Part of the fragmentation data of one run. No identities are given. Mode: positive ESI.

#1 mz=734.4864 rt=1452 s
95.0849 [2] 227.2014 [3] 278.0809 [2]
309.2788 [2] 356.2171 [2] 626.4742 [6]
627.4747 [3] 700.4752 [4] 700.9767 [3]
731.9889 [2] 732.4930 [2] 734.4874 [100]

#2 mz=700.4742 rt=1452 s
698.4583 [4] 698.9567 [4] 700.4735 [100]

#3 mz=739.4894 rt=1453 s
227.2011 [4] 309.2786 [2] 739.4899 [100]

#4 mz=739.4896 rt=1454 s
227.2009 [3] 309.2796 [2] 739.4901 [100]

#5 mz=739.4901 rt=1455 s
227.2011 [3] 309.2803 [2] 739.4891 [100]

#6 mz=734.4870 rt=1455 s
136.0758 [3] 227.2003 [6] 307.2646 [3]
309.2785 [4] 370.2325 [2] 626.4733 [4]
627.4752 [2] 734.4865 [100]

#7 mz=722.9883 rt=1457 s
667.5613 [8] 721.4774 [6] 722.9883 [100]

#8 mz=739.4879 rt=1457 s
739.4899 [100]

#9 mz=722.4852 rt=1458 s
667.5622 [6] 722.4871 [100]

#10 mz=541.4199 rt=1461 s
273.1815 [3] 287.1961 [100] 288.1994 [16]
299.1966 [7] 541.4201 [24]

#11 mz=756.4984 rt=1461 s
307.2637 [4] 309.2777 [2] 756.4995 [100]

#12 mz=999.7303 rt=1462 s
999.7327 [100]

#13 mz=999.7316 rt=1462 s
997.7772 [1] 999.7307 [100]

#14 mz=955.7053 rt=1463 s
955.7050 [100]

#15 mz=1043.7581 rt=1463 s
815.5518 [2] 1043.7576 [100]

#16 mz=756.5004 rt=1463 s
227.2007 [4] 307.2648 [3] 756.4987 [100]

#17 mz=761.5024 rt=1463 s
227.2008 [3] 236.1486 [4] 589.4808 [5]
761.5023 [100]

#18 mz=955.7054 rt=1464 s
673.4482 [1] 955.7052 [100]

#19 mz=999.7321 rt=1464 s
717.4775 [1] 999.7316 [100]

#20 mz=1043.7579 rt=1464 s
761.5038 [3] 762.5080 [2] 815.5513 [2]
816.5508 [2] 1043.7577 [100]

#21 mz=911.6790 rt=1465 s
911.6798 [100]

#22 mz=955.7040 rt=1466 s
673.4487 [1] 727.4965 [1] 955.7039 [100]

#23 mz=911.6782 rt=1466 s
911.6791 [100]

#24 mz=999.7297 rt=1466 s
717.4771 [1] 771.5224 [1] 999.7315 [100]

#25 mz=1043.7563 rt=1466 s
761.5021 [2] 1043.7574 [100]

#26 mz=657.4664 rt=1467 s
90.9766 [12] 589.4798 [100] 590.4829 [36]
591.4865 [7] 655.5022 [5]

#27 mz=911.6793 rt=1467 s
911.6802 [100]

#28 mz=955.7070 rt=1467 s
955.7062 [100]

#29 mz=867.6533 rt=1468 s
867.6534 [100]

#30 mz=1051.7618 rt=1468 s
769.5059 [2] 1051.7632 [100]

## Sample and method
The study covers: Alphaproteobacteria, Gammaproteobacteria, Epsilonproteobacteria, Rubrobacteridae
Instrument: maXis
Sample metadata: material: bacterial cells; extract: acetone extract of biomass; method: C18 reversed phase, positive ESI, maXis QToF
Title: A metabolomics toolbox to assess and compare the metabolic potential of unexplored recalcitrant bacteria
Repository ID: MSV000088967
